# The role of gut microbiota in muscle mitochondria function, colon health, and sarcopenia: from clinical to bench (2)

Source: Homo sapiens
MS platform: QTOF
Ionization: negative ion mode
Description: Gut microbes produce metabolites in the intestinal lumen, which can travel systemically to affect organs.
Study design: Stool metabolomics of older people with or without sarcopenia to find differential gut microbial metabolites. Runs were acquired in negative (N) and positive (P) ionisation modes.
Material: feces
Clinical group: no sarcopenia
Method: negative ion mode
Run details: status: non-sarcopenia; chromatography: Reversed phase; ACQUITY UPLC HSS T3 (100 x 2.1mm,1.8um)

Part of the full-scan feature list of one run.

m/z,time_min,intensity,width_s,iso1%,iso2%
142.051,0.94,1.3e3,13,-,-
405.114,0.94,3.6e2,3,-,-
229.080,0.94,3.1e2,3,-,-
227.114,0.95,4.5e2,3,-,-
247.047,0.95,3.2e2,4,-,-
304.068,0.95,2.9e2,2,-,-
252.098,0.97,5.9e2,2,-,-
130.088,0.98,1.1e3,4,-,-
199.061,0.98,3.5e2,5,-,-
274.101,0.98,2.9e2,4,-,-
154.052,0.99,3.3e2,6,-,-
82.954,0.99,3.2e2,7,-,-
121.041,0.99,5.2e2,3,-,-
981.015,0.99,3.7e2,13,-,-
291.988,1.00,5.3e2,11,-,-
130.944,1.00,4.3e2,12,-,-
354.069,1.00,4.2e2,2,-,-
260.023,1.00,3.2e2,3,-,-
259.020,1.00,3.1e2,6,-,-
189.957,1.01,1.3e3,11,-,-
249.978,1.01,1.3e3,11,-,-
152.083,1.01,4.1e2,2,-,-
269.922,1.01,4.0e2,5,-,-
319.090,1.01,3.5e2,2,-,-
275.023,1.02,4.9e2,5,-,-
194.940,1.02,3.5e2,5,-,-
216.926,1.05,4.8e2,11,-,-
224.067,1.05,3.2e2,5,-,-
552.226,1.07,9.1e2,3,-,-
93.047,1.08,1.3e3,2,-,-
137.036,1.08,1.1e3,3,-,-
384.934,1.08,4.5e2,10,-,-
203.104,1.08,7.1e2,4,-,-
143.865,1.08,4.9e2,3,-,-
258.182,1.08,4.2e2,3,-,-
393.892,1.08,3.7e2,8,-,-
162.839,1.09,1.4e3,1,-,-
219.846,1.09,7.6e2,3,-,-
125.874,1.09,7.5e2,2,-,-
141.868,1.09,7.0e2,3,-,-
221.844,1.09,5.7e2,2,-,-
187.108,1.10,1.0e3,4,-,-
1036.992,1.10,3.3e2,5,-,-
514.891,1.10,2.7e2,6,-,-
386.092,1.11,8.1e2,3,-,-
244.130,1.11,6.9e2,3,-,-
97.961,1.11,3.3e2,4,-,-
279.107,1.12,1.2e3,3,-,-
511.143,1.12,1.2e3,2,-,-
301.104,1.12,1.1e3,3,-,-
228.099,1.12,9.3e2,3,-,-
439.138,1.12,9.1e2,2,-,-
148.043,1.12,8.7e2,3,-,-
217.119,1.12,8.5e2,2,-,-
489.144,1.12,8.2e2,3,-,-
189.041,1.12,8.1e2,3,-,-
197.068,1.12,7.9e2,2,-,-
659.173,1.12,6.6e2,2,-,-
368.082,1.12,6.5e2,7,-,-
187.070,1.12,5.8e2,2,-,-
624.196,1.12,5.4e2,2,-,-
183.015,1.12,5.4e2,2,-,-
542.056,1.12,4.8e2,4,-,-
300.120,1.12,4.8e2,2,-,-
173.093,1.12,4.4e2,2,-,-
313.140,1.12,4.4e2,2,-,-
344.086,1.12,3.9e2,2,-,-
321.118,1.12,3.8e2,2,-,-
405.114,1.12,3.1e2,2,-,-
191.020,1.12,2.8e2,3,-,-
401.164,1.13,1.3e3,3,-,-
652.230,1.13,1.2e3,2,-,-
170.046,1.13,1.1e3,3,-,-
580.223,1.13,1.1e3,2,-,-
101.025,1.13,1.1e3,4,-,-
159.066,1.13,1.0e3,3,-,-
347.111,1.13,9.8e2,3,-,-
588.213,1.13,9.3e2,2,-,-
231.098,1.13,8.4e2,4,-,-
191.056,1.13,8.0e2,3,-,-
242.113,1.13,7.8e2,3,-,-
415.145,1.13,7.2e2,2,-,-
82.954,1.13,6.9e2,4,-,-
143.046,1.13,6.6e2,2,-,-
513.146,1.13,6.4e2,2,-,-
311.134,1.13,6.3e2,3,-,-
133.050,1.13,6.2e2,2,-,-
305.087,1.13,6.1e2,6,-,-
83.014,1.13,6.0e2,2,-,-
160.062,1.13,5.9e2,5,-,-
235.081,1.13,5.7e2,6,-,-
233.066,1.13,5.6e2,4,-,-
143.035,1.13,5.5e2,10,-,-
201.124,1.13,5.4e2,4,-,-
316.151,1.13,5.3e2,2,-,-
239.109,1.13,4.9e2,2,-,-
163.061,1.13,4.8e2,4,-,-
85.030,1.13,4.7e2,11,-,-
284.125,1.13,4.6e2,7,-,-
597.178,1.13,4.4e2,2,-,-
216.051,1.13,4.2e2,5,-,-
561.202,1.13,4.2e2,2,-,-
491.158,1.13,4.0e2,2,-,-
219.086,1.13,4.0e2,2,-,-
217.035,1.13,3.8e2,4,-,-
115.041,1.13,3.8e2,6,-,-
385.170,1.13,3.7e2,2,-,-
215.057,1.13,3.6e2,2,-,-
124.041,1.13,3.4e2,4,-,-
100.077,1.13,1.3e3,2,-,-
258.991,1.13,1.0e3,3,-,-
551.182,1.13,9.2e2,2,-,-
530.243,1.13,8.8e2,2,-,-
350.119,1.13,8.0e2,3,-,-
231.135,1.13,7.8e2,3,-,-
287.077,1.13,7.3e2,3,-,-
205.071,1.13,5.4e2,8,-,-
187.025,1.13,5.4e2,3,-,-
259.045,1.13,5.2e2,4,-,-
218.066,1.13,5.1e2,4,-,-
231.051,1.13,4.3e2,4,-,-
201.041,1.13,4.3e2,13,-,-
274.094,1.13,4.3e2,3,-,-
244.082,1.13,4.2e2,3,-,-
247.045,1.13,4.2e2,7,-,-
273.072,1.13,4.1e2,7,-,-
206.049,1.13,4.0e2,15,-,-
294.084,1.13,3.9e2,2,-,-
99.045,1.13,3.8e2,3,-,-
262.088,1.13,3.6e2,2,-,-
243.099,1.13,3.4e2,2,-,-
214.072,1.13,3.4e2,5,-,-
346.055,1.13,3.3e2,3,-,-
213.088,1.13,2.9e2,2,-,-
306.058,1.14,9.4e2,3,-,-
292.103,1.14,6.0e2,4,-,-
88.989,1.14,5.5e2,25,-,-
260.023,1.14,5.0e2,14,-,-
203.056,1.14,4.5e2,10,-,-
272.076,1.14,4.4e2,7,-,-
232.083,1.14,3.4e2,6,-,-
243.061,1.15,1.4e3,3,-,-
279.039,1.15,1.1e3,2,-,-
317.098,1.15,8.1e2,5,-,-
154.052,1.15,6.1e2,3,-,-
321.048,1.15,4.6e2,2,-,-
292.139,1.15,3.7e2,5,-,-
273.109,1.15,3.4e2,3,-,-
157.061,1.16,8.9e2,3,-,-
521.201,1.16,4.6e2,5,-,-
245.114,1.17,1.4e3,6,-,-
119.026,1.17,8.1e2,3,-,-
178.037,1.17,4.7e2,4,-,-
353.036,1.17,4.4e2,9,-,-
206.997,1.17,4.1e2,3,-,-
173.082,1.18,6.0e2,4,-,-
357.142,1.18,2.8e2,4,-,-
201.088,1.18,1.1e3,4,-,-
271.063,1.18,5.3e2,12,-,-
113.025,1.19,9.8e2,9,-,-
224.104,1.19,5.1e2,3,-,-
186.077,1.20,7.8e2,4,-,-
140.072,1.20,4.5e2,3,-,-
194.928,1.20,3.0e2,4,-,-
182.046,1.21,3.9e2,4,-,-
173.045,1.22,7.5e2,17,-,-
116.018,1.22,7.4e2,11,-,-
243.052,1.22,5.0e2,2,-,-
242.113,1.22,3.8e2,4,-,-
269.068,1.23,3.9e2,11,-,-
241.083,1.23,7.3e2,4,-,-
120.038,1.23,6.3e2,4,-,-
164.058,1.23,4.0e2,3,-,-
232.029,1.23,3.8e2,2,-,-
221.988,1.23,3.6e2,3,-,-
296.007,1.23,3.6e2,2,-,-
291.987,1.24,4.4e2,14,-,-
240.998,1.24,4.2e2,4,-,-
247.906,1.25,1.4e3,5,-,-
99.009,1.25,1.3e3,4,-,-
238.072,1.25,1.0e3,11,-,-
259.129,1.25,7.6e2,9,-,-
241.884,1.25,7.1e2,6,-,-
194.083,1.25,5.4e2,5,-,-
279.857,1.25,4.7e2,4,-,-
206.022,1.25,4.6e2,3,-,-
285.880,1.25,4.1e2,5,-,-
880.269,1.25,3.3e2,3,-,-
215.140,1.26,1.1e3,5,-,-
403.088,1.26,1.0e3,11,-,-
277.860,1.26,5.2e2,4,-,-
903.347,1.26,4.0e2,2,-,-
208.048,1.27,4.5e2,3,-,-
269.915,1.27,2.6e2,2,-,-
879.266,1.28,9.7e2,6,-,-
781.296,1.28,9.4e2,6,40,-
817.272,1.28,8.4e2,6,40,45
111.010,1.28,3.7e2,4,-,-
201.088,1.28,1.4e3,4,-,-
186.040,1.28,7.0e2,5,-,-
844.291,1.28,6.1e2,6,43,-
254.069,1.28,4.8e2,5,-,-
303.050,1.28,3.6e2,2,-,-
150.042,1.29,4.9e2,3,-,-
330.068,1.29,3.5e2,4,-,-
435.126,1.29,2.9e2,6,-,-
214.018,1.30,8.0e2,3,-,-
165.042,1.30,2.8e2,3,-,-
119.035,1.31,3.2e2,12,-,-
273.946,1.32,7.1e2,4,-,-
227.904,1.32,5.2e2,15,-,-
237.970,1.32,3.6e2,3,-,-
201.124,1.33,8.3e2,4,-,-
282.084,1.33,6.5e2,4,-,-
275.943,1.33,4.1e2,3,-,-
59.015,1.33,3.9e2,7,-,-
147.032,1.33,3.0e2,5,-,-
114.056,1.33,2.6e2,4,-,-
193.018,1.34,4.4e2,4,-,-
384.934,1.34,3.7e2,19,-,-
345.177,1.34,3.6e2,6,-,-
331.951,1.34,3.2e2,5,-,-
289.091,1.34,3.1e2,5,-,-
210.088,1.35,5.1e2,8,-,-
392.119,1.35,4.1e2,6,-,-
425.099,1.35,2.8e2,2,-,-
275.023,1.37,8.2e2,6,-,-
237.951,1.37,5.2e2,3,-,-
271.930,1.38,8.7e2,5,-,-
311.088,1.38,4.1e2,4,-,-
327.093,1.38,3.7e2,3,-,-
287.076,1.38,2.7e2,3,-,-
235.954,1.38,1.1e3,4,-,-
273.928,1.38,4.2e2,5,-,-
115.004,1.38,3.2e2,3,-,-
207.087,1.39,5.6e2,5,-,-
215.140,1.41,8.7e2,8,-,-
955.966,1.41,2.7e2,4,-,-
103.040,1.42,9.7e2,10,-,-
353.036,1.42,3.9e2,3,-,-
144.066,1.43,8.5e2,4,-,-
145.051,1.43,4.2e2,14,-,-
201.835,1.43,4.0e2,19,-,-
145.862,1.43,3.1e2,3,-,-
325.069,1.43,3.0e2,3,-,-
125.036,1.44,6.7e2,5,-,-
114.056,1.44,4.1e2,7,-,-
272.073,1.44,2.9e2,4,-,-
251.078,1.45,5.9e2,5,-,-
223.843,1.45,4.4e2,21,-,-
135.031,1.46,5.9e2,4,-,-
158.082,1.46,3.5e2,5,-,-
530.142,1.46,3.0e2,2,-,-
393.893,1.47,3.4e2,14,-,-
330.167,1.47,3.3e2,5,-,-
180.831,1.47,3.2e2,13,-,-
59.015,1.48,3.8e2,15,-,-
470.146,1.48,3.8e2,5,-,-
88.988,1.48,3.4e2,4,-,-
203.075,1.48,3.2e2,5,-,-
468.150,1.48,7.8e2,6,-,-
153.042,1.48,5.8e2,5,-,-
517.213,1.48,4.3e2,6,-,-
243.896,1.48,4.3e2,14,-,-
555.161,1.48,3.9e2,8,-,-
158.847,1.48,3.5e2,6,-,-
332.145,1.48,3.0e2,6,-,-
243.051,1.49,1.4e3,7,-,-
444.172,1.51,1.1e3,7,-,-
559.223,1.51,5.0e2,10,-,-
473.187,1.51,3.5e2,8,-,-
287.077,1.51,2.8e2,6,-,-
175.061,1.53,4.6e2,6,-,-
277.905,1.53,3.8e2,3,-,-
202.861,1.53,3.4e2,3,-,-
492.182,1.53,3.0e2,3,-,-
215.887,1.54,1.4e3,5,-,-
197.903,1.54,2.7e2,5,-,-
499.202,1.55,8.8e2,6,-,-
217.884,1.55,8.7e2,5,-,-
253.860,1.55,5.9e2,4,-,-
200.863,1.55,5.5e2,5,-,-
247.955,1.55,3.1e2,2,-,-
263.975,1.55,2.9e2,3,-,-
239.931,1.56,5.8e2,4,-,-
243.146,1.57,8.6e2,4,-,-
182.045,1.57,5.6e2,9,-,-
222.952,1.57,5.2e2,15,-,-
251.863,1.57,5.2e2,6,-,-
275.907,1.57,4.2e2,4,-,-
208.062,1.58,5.6e2,7,-,-
283.931,1.58,3.1e2,3,-,-
222.830,1.58,6.4e2,120,-,-
156.067,1.58,4.9e2,6,-,-
145.862,1.58,3.2e2,9,-,-
249.978,1.59,1.3e3,108,-,-
124.891,1.59,3.7e2,11,-,-
197.032,1.60,5.5e2,5,-,-
271.064,1.60,3.8e2,6,-,-
201.802,1.61,4.8e2,58,-,-
201.889,1.61,4.3e2,21,-,-
145.051,1.61,3.0e2,3,-,-
213.087,1.62,5.7e2,5,-,-
621.256,1.62,4.0e2,12,-,-
192.958,1.62,3.5e2,14,-,-
178.834,1.62,8.7e2,167,-,-
165.913,1.62,6.4e2,67,-,-
176.837,1.63,9.3e2,53,-,-
337.149,1.64,7.6e2,14,-,-
203.887,1.64,3.7e2,5,-,-
183.030,1.64,3.6e2,5,-,-
189.858,1.64,3.4e2,6,-,-
141.017,1.64,3.2e2,4,-,-
243.897,1.65,4.2e2,8,-,-
684.248,1.65,3.4e2,11,-,-
679.264,1.66,9.7e2,4,-,-
518.216,1.66,7.4e2,13,-,-
254.067,1.66,5.0e2,17,-,-
209.949,1.66,4.1e2,18,-,-
283.068,1.66,3.9e2,9,-,-
189.957,1.67,1.2e3,99,-,-
379.160,1.67,6.6e2,6,-,-
584.054,1.67,3.1e2,8,-,-
122.894,1.67,1.0e3,113,-,-
457.191,1.67,7.1e2,13,-,-
130.943,1.67,4.3e2,26,-,-
101.025,1.67,3.6e2,5,-,-
582.056,1.68,5.2e2,12,-,-
97.961,1.68,4.0e2,28,-,-
387.140,1.70,1.1e3,10,32,-
134.047,1.70,8.7e2,4,-,-
215.104,1.70,6.6e2,5,-,-
329.085,1.70,4.6e2,4,-,-
390.953,1.71,4.8e2,3,-,-
264.051,1.71,4.3e2,6,-,-
183.879,1.71,3.8e2,5,-,-
302.066,1.72,7.3e2,4,-,-
153.017,1.72,6.0e2,4,-,-
315.988,1.72,5.8e2,3,-,-
326.111,1.72,4.3e2,3,-,-
259.894,1.72,4.0e2,3,-,-
158.847,1.72,3.6e2,4,-,-
146.046,1.72,3.6e2,7,-,-
59.015,1.72,3.0e2,10,-,-
303.989,1.72,2.9e2,3,-,-
69.035,1.72,1.1e3,4,-,-
295.870,1.72,8.6e2,5,-,-
250.984,1.72,7.9e2,5,-,-
139.889,1.72,3.9e2,3,-,-
281.915,1.72,3.7e2,4,-,-
185.962,1.72,3.6e2,4,-,-
237.934,1.72,3.2e2,3,-,-
279.099,1.72,2.7e2,3,-,-
589.233,1.73,1.0e3,5,-,-
201.124,1.73,1.0e3,7,-,-
231.978,1.73,6.5e2,4,-,-
316.151,1.73,4.5e2,3,-,-
216.011,1.73,4.3e2,4,-,-
215.056,1.73,3.9e2,13,-,-
285.060,1.73,3.6e2,2,-,-
181.053,1.73,3.1e2,2,-,-
261.977,1.74,4.4e2,3,-,-
199.061,1.74,4.3e2,5,-,-
180.831,1.74,3.1e2,5,-,-
353.037,1.74,2.6e2,4,-,-
217.119,1.75,9.2e2,6,-,-
140.035,1.75,7.7e2,4,-,-
220.931,1.75,4.2e2,3,-,-
175.025,1.75,3.0e2,8,-,-
115.040,1.76,3.5e2,3,-,-
611.135,1.77,6.9e2,4,-,-
190.038,1.77,2.7e2,4,-,-
600.098,1.77,4.4e2,12,-,-
173.045,1.77,3.1e2,5,-,-
244.130,1.79,6.9e2,6,-,-
101.025,1.80,3.4e2,5,-,-
87.009,1.80,3.0e2,4,-,-
243.894,1.80,2.8e2,5,-,-
622.269,1.81,8.9e2,3,38,-
784.323,1.81,5.4e2,3,-,-
284.022,1.81,4.7e2,2,-,-
128.036,1.81,4.0e2,11,-,-
222.030,1.81,3.4e2,3,-,-
717.213,1.82,1.1e3,12,-,-
103.055,1.82,5.1e2,3,-,-
249.050,1.82,4.3e2,3,-,-
326.910,1.82,3.6e2,3,-,-
246.075,1.82,3.2e2,2,-,-
258.146,1.82,1.2e3,5,-,-
202.072,1.82,1.2e3,6,-,-
293.114,1.82,5.9e2,5,-,-
332.182,1.82,4.5e2,3,-,-
258.062,1.82,3.6e2,5,-,-
273.145,1.82,3.4e2,3,-,-
572.113,1.84,6.3e2,3,-,-
138.020,1.84,3.1e2,20,-,-
175.061,1.85,1.2e3,5,-,-
1001.389,1.85,4.5e2,15,-,-
1037.366,1.85,4.2e2,6,-,-
184.884,1.85,2.8e2,6,-,-
